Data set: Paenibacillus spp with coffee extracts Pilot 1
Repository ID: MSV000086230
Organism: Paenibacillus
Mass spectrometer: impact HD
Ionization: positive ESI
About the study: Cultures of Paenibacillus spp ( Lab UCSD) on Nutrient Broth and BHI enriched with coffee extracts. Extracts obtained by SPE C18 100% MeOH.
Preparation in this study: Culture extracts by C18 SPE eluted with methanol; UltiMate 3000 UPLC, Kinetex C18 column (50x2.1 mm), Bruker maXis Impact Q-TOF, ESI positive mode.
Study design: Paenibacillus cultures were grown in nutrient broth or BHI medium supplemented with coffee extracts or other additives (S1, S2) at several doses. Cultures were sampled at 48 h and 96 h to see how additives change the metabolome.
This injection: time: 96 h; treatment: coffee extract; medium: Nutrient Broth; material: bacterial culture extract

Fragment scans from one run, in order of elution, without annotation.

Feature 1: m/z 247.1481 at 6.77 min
|mass/charge|rel_int|
|---|---|
|107.0249|72|
|120.0486|42|
|124.0538|999|
|125.0554|108|
|148.0571|212|
|149.0593|37|
|165.0858|138|
|184.8624|148|

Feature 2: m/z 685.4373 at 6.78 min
|mass/charge|rel_int|
|---|---|
|104.9568|9|
|176.0375|8|
|184.8642|34|
|186.9694|14|
|226.8580|7|
|228.9628|19|
|284.8011|7|
|346.7695|10|
|421.1329|16|
|519.2543|82|
|520.2634|31|
|666.1998|14|
|683.4570|8|
|685.4384|999|

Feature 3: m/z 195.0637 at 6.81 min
|mass/charge|rel_int|
|---|---|
|83.0199|40|
|109.0040|39|
|110.0358|201|
|123.0097|219|
|138.0353|999|
|139.0380|67|
|195.0640|221|

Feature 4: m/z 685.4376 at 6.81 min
|mass/charge|rel_int|
|---|---|
|172.9566|9|
|184.8634|23|
|228.9661|9|
|346.7725|13|
|421.1251|27|
|422.1208|8|
|519.2560|83|
|520.2614|20|
|665.9542|7|
|666.1971|13|
|683.4379|11|
|685.4372|999|

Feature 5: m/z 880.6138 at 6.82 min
|mass/charge|rel_int|
|---|---|
|184.8633|44|
|186.9695|24|
|380.7420|26|
|409.2645|23|
|438.7790|25|
|446.6986|32|
|467.3060|45|
|496.3207|29|
|525.3383|35|
|525.8408|29|
|554.3651|47|
|583.4065|27|
|612.4048|51|
|816.0596|33|
|840.0880|37|
|840.3366|72|
|840.5909|42|
|840.8312|38|
|876.8547|29|
|878.0988|33|
|878.3572|33|
|880.6111|999|

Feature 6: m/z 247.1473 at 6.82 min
|mass/charge|rel_int|
|---|---|
|80.9068|57|
|104.9558|36|
|107.0238|62|
|120.0482|48|
|124.0540|999|
|125.0575|38|
|148.0576|295|
|154.0416|45|
|165.0853|116|
|184.8621|86|
|189.0892|32|

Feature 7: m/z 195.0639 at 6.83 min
|mass/charge|rel_int|
|---|---|
|83.0198|77|
|109.0043|63|
|110.0363|249|
|111.0212|38|
|123.0097|164|
|138.0351|999|
|139.0381|68|
|195.0633|323|

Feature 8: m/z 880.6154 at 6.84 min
|mass/charge|rel_int|
|---|---|
|175.1052|25|
|409.2579|28|
|438.2762|28|
|438.7827|20|
|446.7163|22|
|467.3046|23|
|496.8238|35|
|525.3463|26|
|525.8520|22|
|554.3790|28|
|583.3894|32|
|641.4355|21|
|758.0184|34|
|827.0700|22|
|840.0786|80|
|840.3235|51|
|840.5936|36|
|840.8359|45|
|877.1118|30|
|877.5898|30|
|877.8528|30|
|880.6112|999|

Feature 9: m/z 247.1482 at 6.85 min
|mass/charge|rel_int|
|---|---|
|107.0248|46|
|124.0536|999|
|148.0571|209|
|165.0853|94|
|184.8627|143|

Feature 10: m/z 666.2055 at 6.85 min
|mass/charge|rel_int|
|---|---|
|162.8789|61|
|184.8638|142|
|186.9751|111|
|195.0639|206|
|228.9648|70|
|266.8751|108|
|284.7970|114|
|348.8875|70|
|351.2241|55|
|439.2017|57|
|495.2578|127|
|496.3258|73|
|519.2589|435|
|520.2620|91|
|521.2532|68|
|551.3229|204|
|552.3235|112|
|583.4021|54|
|607.4011|109|
|608.3866|54|
|663.4271|68|
|666.2028|999|

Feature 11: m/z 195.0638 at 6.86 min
|mass/charge|rel_int|
|---|---|
|83.0205|89|
|109.0044|62|
|110.0359|265|
|123.0092|158|
|138.0352|999|
|139.0402|39|
|195.0641|238|

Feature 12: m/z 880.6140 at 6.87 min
|mass/charge|rel_int|
|---|---|
|184.8665|38|
|228.9640|20|
|389.2419|19|
|409.2659|46|
|409.7571|28|
|438.2792|37|
|496.8284|22|
|525.3416|30|
|554.3674|30|
|583.3748|23|
|641.4332|20|
|699.4713|21|
|795.5497|24|
|840.0549|20|
|840.0983|22|
|840.3253|71|
|840.5773|40|
|840.8381|29|
|877.8444|26|
|878.1310|22|
|878.3547|45|
|880.6140|999|

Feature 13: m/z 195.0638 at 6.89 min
|mass/charge|rel_int|
|---|---|
|83.0196|77|
|110.0360|252|
|123.0094|139|
|138.0355|999|
|139.0385|47|
|195.0638|317|

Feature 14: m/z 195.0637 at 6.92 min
|mass/charge|rel_int|
|---|---|
|83.0202|62|
|110.0358|291|
|123.0094|171|
|138.0354|999|
|139.0383|50|
|195.0642|229|

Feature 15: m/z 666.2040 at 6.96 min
|mass/charge|rel_int|
|---|---|
|104.9577|95|
|162.8784|75|
|184.8667|148|
|228.9615|68|
|252.8600|63|
|266.8716|79|
|268.9808|69|
|284.7990|177|
|346.7751|66|
|495.2610|233|
|496.2709|72|
|519.2587|514|
|520.2639|142|
|551.3286|156|
|552.3282|82|
|587.5433|56|
|588.5524|61|
|607.3896|111|
|641.4291|60|
|663.4487|112|
|664.4531|137|
|666.2044|999|

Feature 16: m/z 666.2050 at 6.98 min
|mass/charge|rel_int|
|---|---|
|104.9564|93|
|172.9524|63|
|184.8634|107|
|188.9461|54|
|195.0638|63|
|228.9661|86|
|284.7965|88|
|346.7799|58|
|348.8832|78|
|409.2569|63|
|438.2807|71|
|495.2628|252|
|496.3221|71|
|519.2563|374|
|520.2596|100|
|551.3344|130|
|552.3207|54|
|587.5472|65|
|607.3976|77|
|663.4556|156|
|664.4498|61|
|666.2035|999|

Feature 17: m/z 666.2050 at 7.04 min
|mass/charge|rel_int|
|---|---|
|162.8791|61|
|176.0389|69|
|184.8629|143|
|186.9700|53|
|196.9680|52|
|214.9473|55|
|228.9604|55|
|244.9355|59|
|254.9628|73|
|266.8736|101|
|284.7993|85|
|346.7794|99|
|349.8824|55|
|408.7475|61|
|438.2749|71|
|495.2627|133|
|519.2576|402|
|520.2615|122|
|551.3276|86|
|587.5399|89|
|663.4635|81|
|666.2035|999|

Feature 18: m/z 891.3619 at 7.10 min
|mass/charge|rel_int|
|---|---|
|254.9620|14|
|266.8807|9|
|346.7833|8|
|415.1357|47|
|499.2006|18|
|500.2028|13|
|519.2581|8|
|804.7914|8|
|840.3224|9|
|840.6031|9|
|851.5878|11|
|851.8451|10|
|852.0869|12|
|852.5795|16|
|855.3504|12|
|887.6073|12|
|887.8654|12|
|888.1630|9|
|888.6005|12|
|889.6258|50|
|891.3599|999|

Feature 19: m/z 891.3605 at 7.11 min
|mass/charge|rel_int|
|---|---|
|346.7770|5|
|369.7771|5|
|415.1367|69|
|417.1411|6|
|438.2801|6|
|446.7014|7|
|499.1996|14|
|819.5414|6|
|851.0848|6|
|851.6112|6|
|852.3365|6|
|852.5684|10|
|852.8315|6|
|854.8292|6|
|855.0995|17|
|855.3441|9|
|887.8619|5|
|888.1288|6|
|888.6177|9|
|889.0997|8|
|889.6117|14|
|891.3605|999|

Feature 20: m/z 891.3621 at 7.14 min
|mass/charge|rel_int|
|---|---|
|415.1340|50|
|416.1398|14|
|499.1928|10|
|500.2072|6|
|826.0745|7|
|840.5811|6|
|852.8344|7|
|854.8372|6|
|855.0875|8|
|887.8577|7|
|888.1308|7|
|889.1074|11|
|889.6101|8|
|891.3608|999|

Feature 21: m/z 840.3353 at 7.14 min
|mass/charge|rel_int|
|---|---|
|184.8638|78|
|227.1758|68|
|435.2755|109|
|493.3150|63|
|513.0073|63|
|545.3632|63|
|587.5493|60|
|641.4432|87|
|670.4515|80|
|686.4476|103|
|687.4344|59|
|699.4712|74|
|794.0350|60|
|797.7797|77|
|805.0388|58|
|808.5511|65|
|819.8029|95|
|825.5601|68|
|825.8333|92|
|826.0812|139|
|837.8051|76|
|840.3372|999|

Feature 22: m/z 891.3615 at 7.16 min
|mass/charge|rel_int|
|---|---|
|139.0415|5|
|184.8652|11|
|346.7823|6|
|415.1366|66|
|416.1343|10|
|417.1356|5|
|499.1962|9|
|840.3369|7|
|845.0736|7|
|851.3352|9|
|851.5948|14|
|853.0837|8|
|854.8521|9|
|855.1050|6|
|887.8795|7|
|888.3738|7|
|888.8452|7|
|889.1119|7|
|889.3539|6|
|889.6171|18|
|889.8386|7|
|891.3603|999|

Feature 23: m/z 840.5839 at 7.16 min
|mass/charge|rel_int|
|---|---|
|184.8636|54|
|268.9833|92|
|473.9754|88|
|496.8229|64|
|554.3690|66|
|642.4423|53|
|699.9819|80|
|758.0267|61|
|786.5511|71|
|793.7954|75|
|794.0355|52|
|794.2841|66|
|797.5455|62|
|815.5729|60|
|816.5586|58|
|825.8274|118|
|826.0773|77|
|826.3304|160|
|837.5252|56|
|837.6024|71|
|838.0770|50|
|840.5839|999|

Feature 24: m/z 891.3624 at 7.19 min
|mass/charge|rel_int|
|---|---|
|184.8661|14|
|228.9633|10|
|266.8716|14|
|415.1367|43|
|416.1435|21|
|499.1938|10|
|825.8099|14|
|840.3330|11|
|840.5815|9|
|851.3314|10|
|851.8326|21|
|852.0748|11|
|852.5719|11|
|852.8205|13|
|853.0982|11|
|854.5876|11|
|854.8402|16|
|855.3344|10|
|855.6002|11|
|888.1133|16|
|889.6150|23|
|891.3597|999|

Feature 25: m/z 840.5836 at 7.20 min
|mass/charge|rel_int|
|---|---|
|184.8631|64|
|228.9629|74|
|435.2851|54|
|467.8079|58|
|474.3120|51|
|493.6562|89|
|496.3216|52|
|551.3627|75|
|583.3970|60|
|641.4384|82|
|641.9343|73|
|670.4578|115|
|671.4492|53|
|699.4776|75|
|728.5020|53|
|729.4949|55|
|797.5369|60|
|798.5408|53|
|825.5603|79|
|825.8330|56|
|826.0696|112|
|840.5837|999|

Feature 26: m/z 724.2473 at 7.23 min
|mass/charge|rel_int|
|---|---|
|587.5444|40|
|685.4374|999|
|686.4406|343|
|687.4423|82|
|724.2462|197|

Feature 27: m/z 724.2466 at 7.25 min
|mass/charge|rel_int|
|---|---|
|680.7146|32|
|685.4371|999|
|686.4398|448|
|687.4420|96|
|709.7301|43|
|709.9901|30|
|724.2461|200|

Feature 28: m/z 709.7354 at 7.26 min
|mass/charge|rel_int|
|---|---|
|184.8642|97|
|186.9715|96|
|214.9426|85|
|228.9608|131|
|284.7941|118|
|495.2664|142|
|496.2662|97|
|525.3456|133|
|551.3295|170|
|607.3876|466|
|608.3958|127|
|663.4626|238|
|664.4545|123|
|666.2087|187|
|666.4581|94|
|691.7194|167|
|695.4835|152|
|706.2321|141|
|706.4823|221|
|706.7376|97|
|707.5003|90|
|709.7361|999|

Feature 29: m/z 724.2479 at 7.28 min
|mass/charge|rel_int|
|---|---|
|459.2042|44|
|680.7077|37|
|680.9702|37|
|685.4365|999|
|686.4404|393|
|687.4395|57|
|709.7326|54|
|724.2455|236|

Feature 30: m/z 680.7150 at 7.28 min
|mass/charge|rel_int|
|---|---|
|104.9560|94|
|176.0435|97|
|184.8640|140|
|186.9707|190|
|214.9450|114|
|228.9643|148|
|266.8731|128|
|268.9822|110|
|284.8071|69|
|348.8804|101|
|366.8069|80|
|438.2778|106|
|495.2607|73|
|519.2590|542|
|520.2642|207|
|551.3282|94|
|607.3949|146|
|665.9516|90|
|666.4606|125|
|677.2029|116|
|677.4745|83|
|680.7159|999|

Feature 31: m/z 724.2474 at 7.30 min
|mass/charge|rel_int|
|---|---|
|680.7128|34|
|685.4377|999|
|686.4399|411|
|687.4428|75|
|709.4875|33|
|709.7341|46|
|724.2521|152|

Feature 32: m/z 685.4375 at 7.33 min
|mass/charge|rel_int|
|---|---|
|104.9575|11|
|172.9543|8|
|184.8642|14|
|186.9715|13|
|228.9621|6|
|252.8578|5|
|266.8732|5|
|268.9796|15|
|284.7974|6|
|519.2568|58|
|520.2620|20|
|666.2009|5|
|666.4597|7|
|685.4371|999|

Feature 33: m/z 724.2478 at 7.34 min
|mass/charge|rel_int|
|---|---|
|680.4700|35|
|680.7131|44|
|685.4375|999|
|686.4395|369|
|687.4440|95|
|724.2468|200|

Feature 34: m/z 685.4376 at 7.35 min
|mass/charge|rel_int|
|---|---|
|104.9565|16|
|184.8634|16|
|186.9700|11|
|254.9646|11|
|284.8043|5|
|519.2566|52|
|520.2606|19|
|665.9503|11|
|685.4373|999|

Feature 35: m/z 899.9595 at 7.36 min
|mass/charge|rel_int|
|---|---|
|525.3448|73|
|840.0865|125|
|840.3254|72|
|840.5810|157|
|840.8295|77|
|841.0761|54|
|841.5764|48|
|851.6015|39|
|852.5913|51|
|852.8332|48|
|853.3280|38|
|854.5909|82|
|854.8399|92|
|855.0952|69|
|855.3415|74|
|855.8375|51|
|880.2775|211|
|880.6136|436|
|880.9487|271|
|881.2849|132|
|881.6130|49|
|899.9581|999|

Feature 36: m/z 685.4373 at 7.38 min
|mass/charge|rel_int|
|---|---|
|104.9564|9|
|184.8636|15|
|186.9704|13|
|266.8752|6|
|519.2538|48|
|520.2651|17|
|666.1968|5|
|666.4566|5|
|683.2809|5|
|685.4375|999|

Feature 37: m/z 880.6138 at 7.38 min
|mass/charge|rel_int|
|---|---|
|409.2509|27|
|429.2742|22|
|467.3038|26|
|583.3871|26|
|798.0394|22|
|825.5751|21|
|825.8254|21|
|840.0785|105|
|840.3355|187|
|840.5821|161|
|840.8348|105|
|841.0794|57|
|841.3252|21|
|841.8182|25|
|876.8636|22|
|877.1064|52|
|877.3573|30|
|877.6062|35|
|877.8603|52|
|878.0991|41|
|878.3478|29|
|880.6141|999|

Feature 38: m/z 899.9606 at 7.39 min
|mass/charge|rel_int|
|---|---|
|228.9615|37|
|467.3094|47|
|840.0797|37|
|840.3332|73|
|840.5912|34|
|840.8391|48|
|841.3356|36|
|851.3442|63|
|851.6035|64|
|852.0742|38|
|854.6048|60|
|854.8439|105|
|855.0911|101|
|855.3463|57|
|855.5903|43|
|880.2867|140|
|880.6118|257|
|880.9444|159|
|881.2817|92|
|881.6174|69|
|896.6144|55|
|899.9623|999|

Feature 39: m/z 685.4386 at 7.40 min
|mass/charge|rel_int|
|---|---|
|104.9554|7|
|172.9559|6|
|176.0387|7|
|184.8648|9|
|186.9692|11|
|235.9678|5|
|266.8783|8|
|519.2589|58|
|520.2609|16|
|665.9553|10|
|666.1951|7|
|685.4380|999|

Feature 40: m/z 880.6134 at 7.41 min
|mass/charge|rel_int|
|---|---|
|186.9686|21|
|409.7605|21|
|438.2810|30|
|525.3449|35|
|554.3707|36|
|612.4131|25|
|670.4540|23|
|840.0796|146|
|840.3363|227|
|840.5835|225|
|840.8337|125|
|841.0729|43|
|841.3324|41|
|841.5865|48|
|877.1089|33|
|877.3617|32|
|877.5433|21|
|877.8470|34|
|878.1130|32|
|878.3442|31|
|878.6068|25|
|880.6132|999|

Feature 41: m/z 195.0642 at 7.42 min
|mass/charge|rel_int|
|---|---|
|83.0201|69|
|109.0052|45|
|110.0365|275|
|123.0103|171|
|138.0349|999|
|195.0637|284|

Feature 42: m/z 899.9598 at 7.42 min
|mass/charge|rel_int|
|---|---|
|438.7805|38|
|583.3934|40|
|840.0720|44|
|840.3312|114|
|840.5881|89|
|840.8345|63|
|841.0906|38|
|841.5860|46|
|853.5875|37|
|854.5948|77|
|854.8428|114|
|855.0939|136|
|855.3498|66|
|855.6037|70|
|855.8422|55|
|862.6076|42|
|880.2819|254|
|880.6124|256|
|880.9487|201|
|881.2758|68|
|881.9486|46|
|899.9604|999|

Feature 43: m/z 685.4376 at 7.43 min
|mass/charge|rel_int|
|---|---|
|104.9542|9|
|184.8638|10|
|186.9711|11|
|266.8761|7|
|299.0481|5|
|519.2554|74|
|520.2589|15|
|666.2072|6|
|685.4369|999|

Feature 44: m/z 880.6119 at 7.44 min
|mass/charge|rel_int|
|---|---|
|184.8647|23|
|409.2516|24|
|438.2794|33|
|467.3029|26|
|816.5687|27|
|838.0771|27|
|840.0781|136|
|840.3265|204|
|840.5825|209|
|840.8369|113|
|841.0887|61|
|841.3301|43|
|842.0801|36|
|865.8524|29|
|876.8563|26|
|877.3527|29|
|877.6029|36|
|877.8498|46|
|878.1020|48|
|878.3453|26|
|878.5924|47|
|880.6135|999|

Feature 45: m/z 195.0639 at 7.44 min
|mass/charge|rel_int|
|---|---|
|69.0019|60|
|109.0035|44|
|110.0356|369|
|123.0072|125|
|138.0353|999|
|195.0642|237|

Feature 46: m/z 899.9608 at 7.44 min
|mass/charge|rel_int|
|---|---|
|438.2793|43|
|496.3272|39|
|583.3972|40|
|612.4096|37|
|840.0894|36|
|840.3310|91|
|840.5864|58|
|840.8354|67|
|852.3246|67|
|853.0814|47|
|854.5878|79|
|854.8349|117|
|855.0938|140|
|855.3436|97|
|855.5961|72|
|855.8373|52|
|880.2767|214|
|880.6132|280|
|880.9490|242|
|881.2794|120|
|881.6133|43|
|899.9615|999|

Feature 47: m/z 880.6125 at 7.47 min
|mass/charge|rel_int|
|---|---|
|217.0542|21|
|217.0837|28|
|554.3781|27|
|641.4348|25|
|840.0792|99|
|840.3339|248|
|840.5833|185|
|840.8359|127|
|841.0791|85|
|841.3307|74|
|841.8286|22|
|865.8516|22|
|876.8650|35|
|877.1067|42|
|877.3620|31|
|877.6002|35|
|877.8358|47|
|878.1005|54|
|878.3442|22|
|878.5895|33|
|879.0939|22|
|880.6114|999|

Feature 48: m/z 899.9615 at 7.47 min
|mass/charge|rel_int|
|---|---|
|583.3814|46|
|840.0825|56|
|840.3261|53|
|840.5896|67|
|840.8289|76|
|852.5818|49|
|853.5765|46|
|854.6058|70|
|854.8532|204|
|855.0933|165|
|855.3510|154|
|855.5970|64|
|855.8564|54|
|856.0935|45|
|865.8521|44|
|880.2820|232|
|880.6133|302|
|880.9454|196|
|881.2920|117|
|881.6080|58|
|881.9550|66|
|899.9622|999|

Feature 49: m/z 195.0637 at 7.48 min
|mass/charge|rel_int|
|---|---|
|83.0188|70|
|109.0036|44|
|110.0365|155|
|123.0108|120|
|138.0349|999|
|139.0368|36|
|195.0629|186|

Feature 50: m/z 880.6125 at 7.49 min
|mass/charge|rel_int|
|---|---|
|214.9453|23|
|217.0512|22|
|496.3255|22|
|840.0876|108|
|840.3301|228|
|840.5827|243|
|840.8378|139|
|841.0825|85|
|841.3367|69|
|841.5747|35|
|841.8270|29|
|845.8287|23|
|876.8425|30|
|877.1062|23|
|877.3594|30|
|877.5968|34|
|877.8434|43|
|878.1006|45|
|878.3552|37|
|878.5951|57|
|878.8345|24|
|880.6116|999|

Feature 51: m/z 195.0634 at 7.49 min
|mass/charge|rel_int|
|---|---|
|109.0037|77|
|110.0372|209|
|123.0125|126|
|138.0346|999|
|139.0357|53|
|195.0638|174|

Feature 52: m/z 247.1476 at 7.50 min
|mass/charge|rel_int|
|---|---|
|83.0196|55|
|107.0249|208|
|124.0542|999|
|125.0584|101|
|148.0575|293|
|165.0889|127|
|166.9834|43|
|184.8650|134|
|189.0874|55|

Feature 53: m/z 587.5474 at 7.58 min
|mass/charge|rel_int|
|---|---|
|104.9561|17|
|123.0841|8|
|172.9518|14|
|175.0098|8|
|176.0392|10|
|184.8617|18|
|186.9723|29|
|254.9640|13|
|519.2560|107|
|520.2596|29|
|521.2546|12|
|561.9128|6|
|585.5335|10|
|587.5466|999|

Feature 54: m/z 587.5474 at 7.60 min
|mass/charge|rel_int|
|---|---|
|104.9557|22|
|172.9543|17|
|175.0098|14|
|176.0383|16|
|184.8644|23|
|186.9696|26|
|254.9619|11|
|266.8707|13|
|268.9737|16|
|519.2604|137|
|520.2592|36|
|585.4730|9|
|585.5329|12|
|587.5469|999|

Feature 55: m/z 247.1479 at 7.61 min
|mass/charge|rel_int|
|---|---|
|107.0243|138|
|124.0541|999|
|125.0563|70|
|148.0570|270|
|165.0875|42|
|166.9782|42|
|184.8658|101|

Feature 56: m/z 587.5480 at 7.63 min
|mass/charge|rel_int|
|---|---|
|90.9385|14|
|104.9561|25|
|123.0851|11|
|172.9518|13|
|175.0071|16|
|176.0390|20|
|184.8620|43|
|186.9709|44|
|188.9788|10|
|204.9510|10|
|268.9816|13|
|519.2557|143|
|520.2634|46|
|521.2654|21|
|525.8893|12|
|585.4457|15|
|585.5229|11|
|587.5485|999|

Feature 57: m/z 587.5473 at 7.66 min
|mass/charge|rel_int|
|---|---|
|104.9572|45|
|132.9541|13|
|156.9600|11|
|158.9338|11|
|172.9527|19|
|184.8668|39|
|186.9682|42|
|266.8768|14|
|268.9784|14|
|284.7963|14|
|346.7764|10|
|519.2589|192|
|520.2627|60|
|521.2582|12|
|585.5307|12|
|587.5472|999|

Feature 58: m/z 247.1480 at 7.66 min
|mass/charge|rel_int|
|---|---|
|83.0202|60|
|107.0243|117|
|124.0534|999|
|125.0564|70|
|148.0566|284|
|149.0593|55|
|165.0861|157|
|184.8639|71|
|189.0854|52|

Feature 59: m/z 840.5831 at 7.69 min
|mass/charge|rel_int|
|---|---|
|268.9819|43|
|474.3122|38|
|493.3205|79|
|525.3420|42|
|525.8394|41|
|670.9592|46|
|758.0226|41|
|786.5466|45|
|794.0399|56|
|797.7820|42|
|798.0390|49|
|798.2900|58|
|801.2974|40|
|816.5638|40|
|819.8085|37|
|820.0579|61|
|825.5683|58|
|825.8171|78|
|826.0602|76|
|826.3226|83|
|837.0690|37|
|840.5807|999|

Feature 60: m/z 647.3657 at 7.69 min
|mass/charge|rel_int|
|---|---|
|104.9553|23|
|176.0390|12|
|184.8640|50|
|186.9704|47|
|266.8728|18|
|268.9809|17|
|284.8024|14|
|608.4218|9|
|645.3370|11|
|645.5515|11|
|647.3635|999|
